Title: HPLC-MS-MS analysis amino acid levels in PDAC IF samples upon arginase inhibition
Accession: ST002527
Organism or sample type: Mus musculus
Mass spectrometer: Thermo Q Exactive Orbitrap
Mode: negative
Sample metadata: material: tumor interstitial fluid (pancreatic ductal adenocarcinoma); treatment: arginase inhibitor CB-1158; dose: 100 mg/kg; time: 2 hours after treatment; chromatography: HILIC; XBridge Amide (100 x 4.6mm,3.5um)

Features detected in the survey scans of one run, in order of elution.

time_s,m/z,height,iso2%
563,276.992,9.4e4,-
563,196.059,9.0e4,-
565,200.945,2.2e5,-
565,129.006,1.8e5,-
565,178.963,1.1e5,-
566,141.005,8.1e5,-
566,140.993,2.8e5,-
566,321.081,2.6e5,-
566,212.090,1.9e5,-
567,335.034,4.1e5,-
567,76.258,2.2e5,-
567,155.033,1.7e5,-
567,219.108,1.2e5,-
567,253.218,6.8e4,-
569,471.035,7.7e5,-
569,82.003,3.8e5,-
569,282.976,3.5e5,-
569,225.062,2.5e5,-
569,364.979,2.2e5,-
569,215.033,2.0e5,-
569,96.758,1.4e5,-
569,222.062,1.3e5,-
569,387.235,1.0e5,-
569,125.025,9.7e4,-
569,69.009,9.3e4,-
569,204.089,7.0e4,-
570,198.975,5.0e5,-
570,117.260,7.6e4,-
572,141.363,1.9e5,-
572,105.046,8.8e4,-
572,275.088,8.4e4,-
573,305.005,7.2e5,-
573,223.011,4.6e5,-
573,444.985,4.3e5,-
573,387.000,4.1e5,-
573,140.240,3.7e5,-
573,305.009,3.6e5,-
573,387.006,2.6e5,-
573,417.037,2.5e5,-
573,305.047,2.3e5,-
573,222.930,2.2e5,-
573,222.897,2.2e5,-
573,308.031,1.8e5,-
573,223.058,1.4e5,-
573,183.028,1.4e5,-
573,223.002,1.3e5,-
573,472.038,1.2e5,-
573,129.039,1.2e5,-
573,305.057,1.1e5,-
573,210.039,1.1e5,-
573,252.046,9.6e4,-
573,386.746,8.9e4,-
573,102.020,7.8e4,-
575,362.982,7.3e5,-
575,223.009,6.9e5,-
575,223.035,2.6e5,-
575,304.881,1.6e5,-
575,365.269,8.9e4,-
575,113.055,6.2e4,-
576,170.044,5.0e5,-
576,180.038,1.0e5,-
576,115.060,7.4e4,-
577,141.193,6.6e5,-
577,222.983,1.2e5,-
577,387.230,8.0e4,-
579,140.996,6.3e5,-
579,61.988,2.2e5,-
579,305.086,1.1e5,-
579,191.056,7.9e4,-
579,386.817,6.7e4,-
580,140.983,1.9e5,-
580,223.109,1.8e5,-
582,140.241,3.6e5,-
582,141.800,3.6e5,-
582,141.053,1.8e5,-
582,89.047,8.2e4,-
582,62.021,7.3e4,-
583,386.993,1.4e5,-
583,304.965,1.0e5,-
584,223.145,1.6e5,-
584,305.223,1.3e5,-
584,387.234,8.8e4,-
584,334.050,8.3e4,-
584,303.233,6.7e4,-
584,419.329,6.4e4,-
584,104.035,5.8e4,-
586,305.166,1.5e5,-
587,140.987,2.4e5,-
587,389.291,2.1e5,-
587,140.673,1.9e5,-
589,141.032,4.2e5,-
589,222.098,7.3e4,-
589,268.147,5.4e4,-
590,82.003,3.2e5,-
590,198.075,1.8e5,-
590,222.931,1.7e5,-
590,142.051,1.6e5,-
590,197.049,9.6e4,-
590,326.111,6.8e4,-
590,386.823,6.2e4,-
591,141.035,7.7e5,-
591,185.043,9.3e4,-
591,304.962,6.7e4,-
591,305.582,6.5e4,-
593,141.041,2.6e5,-
593,140.668,1.9e5,-
594,381.010,1.8e5,-
594,269.013,1.0e5,-
594,305.083,7.0e4,-
596,140.996,5.1e5,-
596,140.840,4.4e5,-
596,463.013,1.6e5,-
596,210.039,7.9e4,-
596,129.039,6.7e4,-
596,109.041,4.0e4,-
597,142.083,7.2e4,-
598,141.801,2.3e5,-
598,223.001,9.1e4,-
598,144.067,7.6e4,-
600,492.991,2.3e5,-
600,141.054,2.0e5,-
600,247.031,1.1e5,-
600,239.016,1.1e5,-
600,122.023,9.0e4,-
600,293.011,7.2e4,-
601,140.392,7.7e4,-
601,305.057,7.2e4,-
601,328.984,5.0e4,-
603,82.003,2.6e5,-
603,97.026,1.1e5,-
603,260.998,1.0e5,-
604,140.970,8.0e5,-
604,223.109,1.4e5,-
604,278.987,1.3e5,-
604,304.995,9.2e4,-
604,181.072,9.0e4,-
604,102.056,8.7e4,-
604,196.059,7.2e4,-
604,119.025,5.6e4,-
604,386.022,4.9e4,-
605,427.019,6.3e5,-
605,141.037,6.1e5,-
605,410.988,3.0e5,-
605,387.006,1.9e5,-
605,408.003,1.3e5,-
605,141.368,1.1e5,-
605,305.165,1.1e5,-
605,140.243,1.1e5,-
605,253.217,1.1e5,-
605,490.006,6.2e4,-
605,446.964,5.7e4,-
605,89.038,4.8e4,-
607,326.000,1.6e5,-
607,260.976,1.6e5,-
607,142.016,1.1e5,-
607,222.932,1.0e5,-
607,129.006,9.9e4,-
607,156.028,8.9e4,-
608,141.027,4.9e5,-
608,181.009,3.0e5,-
608,140.989,1.2e5,-
610,140.999,6.1e5,-
610,99.006,5.5e5,-
610,141.031,2.0e5,-
610,364.961,9.2e4,-
610,140.983,8.7e4,-
610,425.081,5.9e4,-
611,304.018,2.4e5,-
611,282.958,1.4e5,-
611,125.043,1.1e5,-
611,246.981,4.1e4,-
611,426.962,4.0e4,-
613,201.020,6.9e4,-
613,141.041,6.6e4,-
614,222.015,5.6e5,-
614,265.075,5.1e5,-
614,143.992,3.8e5,-
614,299.006,2.2e5,-
614,180.038,1.6e5,-
614,197.049,1.0e5,-
614,268.147,8.2e4,-
614,215.014,7.8e4,-
614,301.052,7.4e4,-
614,165.023,6.7e4,-
614,197.093,5.3e4,-
614,137.028,5.1e4,-
614,236.065,4.9e4,-
614,267.090,4.6e4,-
614,76.970,3.8e4,-
614,282.252,3.2e4,-
616,163.074,4.2e5,-
616,154.062,3.3e5,-
616,196.994,2.8e5,-
616,120.017,1.6e5,-
616,323.045,1.5e5,-
616,222.030,1.1e5,-
616,281.052,8.4e4,-
616,89.003,6.8e4,-
616,115.059,6.5e4,-
616,207.051,5.1e4,-
616,162.077,4.8e4,-
616,148.061,4.6e4,-
616,227.059,3.9e4,-
616,257.015,3.4e4,-
616,423.977,3.2e4,-
616,197.994,3.1e4,-
617,233.030,7.3e4,-
617,123.061,5.7e4,-
618,190.036,4.1e4,-
618,254.961,3.3e4,-
620,140.956,2.4e5,-
620,124.008,5.3e4,-
620,393.278,4.8e4,-
620,191.108,2.2e4,-
620,83.014,2.0e4,-
621,146.966,3.8e5,-
621,119.947,2.3e5,-
621,215.033,1.8e5,-
621,174.002,8.6e4,-
621,217.030,6.0e4,-
621,229.012,4.7e4,-
621,183.007,3.5e4,-
621,131.085,2.5e4,-
623,158.926,1.3e5,-
623,121.944,9.4e4,-
623,232.925,8.6e4,-
623,293.029,7.9e4,-
623,226.012,4.5e4,-
623,124.999,4.0e4,-
623,318.858,3.9e4,-
623,341.974,3.2e4,-
623,119.072,2.7e4,-
623,340.840,2.3e4,-
623,140.243,2.3e4,-
623,238.892,2.3e4,-
624,208.986,2.7e5,-
624,114.936,5.1e4,-
624,60.020,4.2e4,-
624,203.104,3.9e4,-
624,125.900,3.3e4,-
624,295.025,2.9e4,-
624,217.989,2.9e4,-
624,391.978,2.9e4,-
624,74.962,2.8e4,-
624,101.981,2.7e4,-
624,259.971,2.1e4,-
626,158.939,4.9e4,-
626,137.025,4.4e4,-
626,89.016,3.8e4,-
626,134.950,3.5e4,-
627,132.953,1.4e5,-
627,319.992,3.9e4,-
627,112.988,2.1e4,-
627,179.105,2.0e4,-
629,140.971,1.4e5,-
629,141.064,9.4e4,-
629,167.878,7.0e4,-
629,212.927,6.1e4,-
629,169.878,5.4e4,-
629,390.295,4.3e4,-
630,78.959,3.1e5,-
630,197.970,5.8e4,-
630,140.006,2.6e4,-
630,157.062,2.6e4,-
632,121.082,3.4e4,-
632,136.101,3.4e4,-
632,268.901,2.9e4,-
632,87.045,2.6e4,-
632,276.950,2.0e4,-
633,119.073,2.2e4,-
635,188.020,2.6e4,-
635,130.092,2.1e4,-
636,237.989,1.0e5,-
636,210.983,9.3e4,-
636,141.080,8.5e4,-
636,140.987,3.9e4,-
636,274.141,3.7e4,-
636,302.147,2.4e4,-
636,396.984,2.2e4,-
638,90.028,7.2e5,-
638,156.984,4.5e4,-
638,238.093,2.5e4,-
639,98.972,5.8e5,-
639,109.004,2.1e4,-
641,103.040,5.7e5,-
641,125.900,4.5e4,-
641,171.874,2.3e4,-
642,142.999,1.9e5,-
642,223.997,4.1e4,-
642,269.249,2.5e4,-
642,236.005,2.3e4,-
642,179.105,2.0e4,-
644,90.028,7.8e5,-
644,89.044,5.5e4,-
644,323.078,3.2e4,-
644,178.843,3.0e4,-
644,119.030,2.9e4,-
644,254.968,2.7e4,-
644,398.032,2.3e4,-
645,135.030,9.0e4,-
645,89.002,8.4e4,-
645,89.034,4.7e4,-
645,135.018,4.3e4,-
645,159.992,3.4e4,-
645,130.082,2.4e4,-
645,280.236,1.9e4,-
647,122.086,6.2e5,-
647,103.040,6.0e5,-
647,73.030,4.5e5,-
647,89.113,4.4e4,-
647,89.036,3.3e4,-
647,88.936,2.9e4,-
647,203.023,2.4e4,-
647,150.002,2.1e4,-
648,145.014,7.2e4,-
648,141.062,6.3e4,-
648,340.057,3.8e4,-
648,154.928,3.5e4,-
648,134.949,3.1e4,-
648,133.019,2.9e4,-
648,218.111,1.9e4,-
650,137.024,3.6e4,-
651,142.999,1.6e5,-
651,88.994,7.4e4,-
651,140.972,5.7e4,-
651,115.051,1.8e4,-
653,98.972,7.5e5,-
653,324.083,5.7e4,-
653,140.954,4.8e4,-
653,88.989,1.9e4,-
654,103.040,6.1e5,-
654,61.020,4.8e4,-
654,130.092,2.5e4,-
654,168.991,2.0e4,-
654,234.098,1.9e4,-
656,173.009,1.5e5,-
656,141.064,4.0e4,-
656,156.986,3.4e4,-
656,119.073,2.2e4,-
656,96.922,2.1e4,-
657,137.025,3.8e4,-
657,280.036,3.0e4,-
657,169.047,3.0e4,-
657,148.034,2.2e4,-
657,244.084,2.0e4,-
660,356.104,3.2e4,-
660,105.960,1.9e4,-
662,119.017,6.9e5,-
662,168.043,6.6e5,-
662,122.086,5.7e5,-
662,142.999,1.6e5,-
664,98.972,7.8e5,-
664,220.033,2.4e4,-
665,89.036,3.5e4,-
668,241.031,3.1e4,-
668,119.039,2.3e4,-
670,226.997,5.2e5,31
670,228.064,4.5e4,-
670,254.015,4.1e4,-
670,174.947,4.1e4,-
671,98.972,7.2e5,-
671,142.999,1.7e5,-
671,92.928,1.7e5,-
671,94.925,1.1e5,-
671,243.083,9.9e4,-
671,194.947,5.8e4,-
671,137.025,4.5e4,-
671,122.985,3.3e4,-
673,135.030,7.3e4,-
674,89.036,4.3e4,-
674,141.080,3.8e4,-
676,173.004,2.4e5,-
676,218.035,8.3e4,-
676,86.000,5.6e4,-
677,122.086,5.5e5,-
677,268.779,2.8e4,-
677,194.956,1.9e4,-
677,121.013,1.9e4,-
679,122.033,5.4e4,-
679,132.955,3.9e4,-
680,119.017,6.7e5,-
680,175.001,9.0e4,-
680,192.959,6.3e4,-
680,215.015,1.9e4,-
680,100.961,1.9e4,-
682,314.980,4.9e4,-
682,125.900,4.0e4,-
682,76.970,2.0e4,-
682,122.000,1.9e4,-
683,198.909,8.4e4,-
683,176.843,4.1e4,-
683,121.031,3.6e4,-
683,178.840,2.2e4,-
685,119.017,6.6e5,-
685,89.048,8.0e4,-
685,135.895,4.8e4,-
685,178.844,3.8e4,-
685,140.986,3.2e4,-
685,270.779,3.0e4,-
685,121.014,2.4e4,-
